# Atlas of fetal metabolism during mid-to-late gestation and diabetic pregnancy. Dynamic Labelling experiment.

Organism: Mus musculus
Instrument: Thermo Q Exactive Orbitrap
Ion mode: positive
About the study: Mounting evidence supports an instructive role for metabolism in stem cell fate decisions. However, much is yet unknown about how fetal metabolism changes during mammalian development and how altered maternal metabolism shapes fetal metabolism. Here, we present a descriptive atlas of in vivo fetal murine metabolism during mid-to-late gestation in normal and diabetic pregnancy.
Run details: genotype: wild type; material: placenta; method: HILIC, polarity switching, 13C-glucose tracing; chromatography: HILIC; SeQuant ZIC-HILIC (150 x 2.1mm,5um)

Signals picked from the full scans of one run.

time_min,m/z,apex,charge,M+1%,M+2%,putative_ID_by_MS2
12.31,88.076,1.0e5,-,-,-,
12.36,118.086,2.4e5,-,-,-,
12.42,128.953,3.6e5,1,1,-,
12.70,322.075,4.6e5,1,12,3,C11H16NO10+
12.70,344.057,3.6e5,1,12,-,C11H15NNaO10+
12.70,366.039,1.1e5,-,-,-,
12.70,304.065,1.0e5,1,12,-,
12.81,84.081,1.9e5,-,-,-,
12.87,147.112,7.7e6,-,-,-,
12.87,130.086,4.5e6,1,7,1,C6H12NO2+
12.87,112.087,1.8e5,1,6,-,
12.92,84.081,5.4e5,1,6,-,
12.97,169.094,1.0e6,1,6,-,
12.97,191.076,6.6e5,1,7,-,
12.97,358.199,3.4e5,1,14,6,
12.97,118.086,2.4e5,-,-,-,
12.97,129.102,2.2e5,1,6,-,
12.97,359.162,1.7e5,1,13,-,
12.97,527.249,1.1e5,1,24,-,
12.97,231.068,1.0e5,1,6,-,
13.09,148.116,4.3e5,1,3,-,
13.09,112.087,1.5e5,-,-,-,
13.20,128.953,2.7e5,-,-,-,
13.25,114.091,1.3e5,-,-,-,
13.36,88.076,1.0e5,-,-,-,
13.41,116.070,1.1e5,-,-,-,
13.47,104.107,8.5e5,1,5,-,
13.53,175.118,1.3e7,1,7,-,Arginine; C6H14N4O2 [M+H]+
13.53,158.092,1.6e5,1,7,-,C6H12N3O2+
13.53,197.100,1.4e5,1,6,-,C6H14N4NaO2+
13.53,114.091,1.2e5,-,-,-,
13.58,176.116,1.9e5,1,7,-,
13.58,116.070,1.2e5,-,-,-,
13.63,88.076,9.6e4,-,-,-,
13.75,104.103,1.0e5,-,-,-,
13.80,104.103,1.3e5,-,-,-,
13.86,104.107,1.9e7,1,0,-,
13.86,105.110,1.0e6,1,2,-,
13.91,88.076,1.1e5,-,-,-,
13.91,104.110,1.0e5,-,-,-,
13.97,128.953,3.6e5,1,2,-,
14.41,246.180,7.2e5,1,11,-,C11H24N3O3+
14.53,189.134,3.5e6,1,8,-,Homoarginine; C7H16N4O2 [M+H]+
14.58,114.091,1.3e5,-,-,-,
14.58,251.159,1.1e5,-,-,-,C10H23N2O5+
14.64,118.086,1.9e5,-,-,-,
15.55,118.086,1.8e5,-,-,-,
15.60,88.076,9.6e4,-,-,-,
15.88,114.091,1.2e5,-,-,-,
16.04,118.086,1.8e5,-,-,-,
16.04,160.075,1.6e5,1,12,-,
16.04,88.076,1.0e5,-,-,-,
16.43,114.091,1.2e5,-,-,-,
16.48,88.076,1.0e5,-,-,-,
16.70,118.086,1.7e5,-,-,-,
16.76,114.091,1.2e5,-,-,-,
16.87,88.076,9.8e4,-,-,-,
17.09,88.076,9.9e4,-,-,-,
17.14,128.953,1.7e5,-,-,-,
17.36,114.091,1.2e5,-,-,-,
17.42,143.039,2.3e5,-,-,-,
17.42,88.076,1.0e5,-,-,-,
17.85,88.076,1.0e5,-,-,-,
18.02,114.091,1.2e5,-,-,-,
18.29,137.071,3.4e5,1,7,-,1-Methylnicotinamide; C7H9N2O [M]+
18.94,114.091,1.2e5,-,-,-,
18.94,88.076,9.9e4,-,-,-,
19.00,118.086,1.7e5,-,-,-,C5H12NO2+
19.11,119.039,9.0e4,-,-,-,
19.21,88.076,1.0e5,-,-,-,
19.49,88.076,1.0e5,-,-,-,C4H10NO+
19.60,118.086,1.7e5,-,-,-,C5H12NO2+
19.76,88.076,9.8e4,-,-,-,C4H10NO+
20.14,143.039,2.9e5,-,-,-,
20.14,114.091,1.2e5,-,-,-,
20.14,88.076,9.8e4,-,-,-,
20.41,119.039,9.5e4,-,-,-,
20.46,120.023,1.8e5,-,-,-,
20.68,118.086,1.7e5,-,-,-,
20.79,114.091,1.2e5,-,-,-,
20.79,119.039,9.7e4,-,-,-,
20.84,104.071,1.1e5,-,-,-,C4H10NO2+
21.17,119.039,1.1e5,-,-,-,
21.28,118.086,1.6e5,-,-,-,
21.55,118.086,1.6e5,-,-,-,
21.66,194.084,3.1e5,-,-,-,
21.66,119.039,1.0e5,-,-,-,
21.72,118.086,1.6e5,-,-,-,
21.72,239.138,1.4e5,-,-,-,C12H19N2O3+
21.72,250.050,1.3e5,-,-,-,C7H17KNO4S+
21.77,114.091,1.2e5,-,-,-,
22.04,128.953,1.4e5,-,-,-,
22.21,119.039,9.9e4,-,-,-,
22.26,118.086,1.5e5,-,-,-,
22.48,88.076,9.0e4,-,-,-,
22.81,79.022,1.7e5,-,-,-,
22.81,114.091,1.2e5,-,-,-,
22.97,234.076,9.1e5,1,7,4,
23.02,276.195,1.5e6,1,19,-,C17H26NO2+
23.02,316.187,3.5e5,1,18,-,
23.02,290.268,2.0e5,-,-,-,
23.02,405.198,2.0e5,1,21,-,
23.02,212.032,1.3e5,1,5,5,
23.02,365.206,1.3e5,1,18,-,
23.02,383.216,1.1e5,1,21,-,
23.02,234.184,1.0e5,-,-,-,
23.02,353.206,9.3e4,1,19,-,
23.02,275.257,9.1e4,-,-,-,
23.08,149.023,9.0e5,1,9,-,
23.08,228.195,3.4e5,1,12,-,C13H26NO2+
23.08,172.133,3.3e5,1,9,-,C9H18NO2+
23.08,313.142,2.7e5,1,20,-,
23.08,230.247,2.7e5,1,15,-,
23.08,205.085,2.4e5,1,12,-,
23.08,258.278,2.3e5,-,-,-,
23.08,109.101,1.9e5,1,9,-,
23.08,91.054,1.6e5,-,-,-,
23.08,155.106,1.4e5,1,8,-,
23.08,140.971,1.0e5,-,-,-,
23.13,338.340,8.6e5,1,24,2,FA 22:1 amide; C22H43NO [M+H]+
23.13,279.092,8.2e5,1,19,-,
23.13,256.262,1.7e5,-,-,-,
23.13,114.091,1.5e5,-,-,-,
23.13,237.195,1.0e5,1,13,-,
23.19,88.076,1.3e5,-,-,-,
23.31,202.179,1.5e5,1,12,-,
23.36,663.451,1.3e5,1,47,12,
24.39,118.086,1.5e5,-,-,-,
24.57,118.086,1.5e5,-,-,-,
24.92,118.086,1.5e5,-,-,-,
25.38,88.076,9.1e4,-,-,-,
25.49,114.091,1.3e5,-,-,-,
25.67,114.091,1.4e5,-,-,-,
26.07,128.953,1.1e7,-,-,-,
26.07,114.091,1.4e5,-,-,-,
26.46,88.076,9.0e4,-,-,-,
26.85,88.076,9.1e4,-,-,-,
27.02,118.086,1.6e5,-,-,-,
27.20,128.948,9.2e4,-,-,-,
27.25,118.086,1.6e5,-,-,-,C5H12NO2+
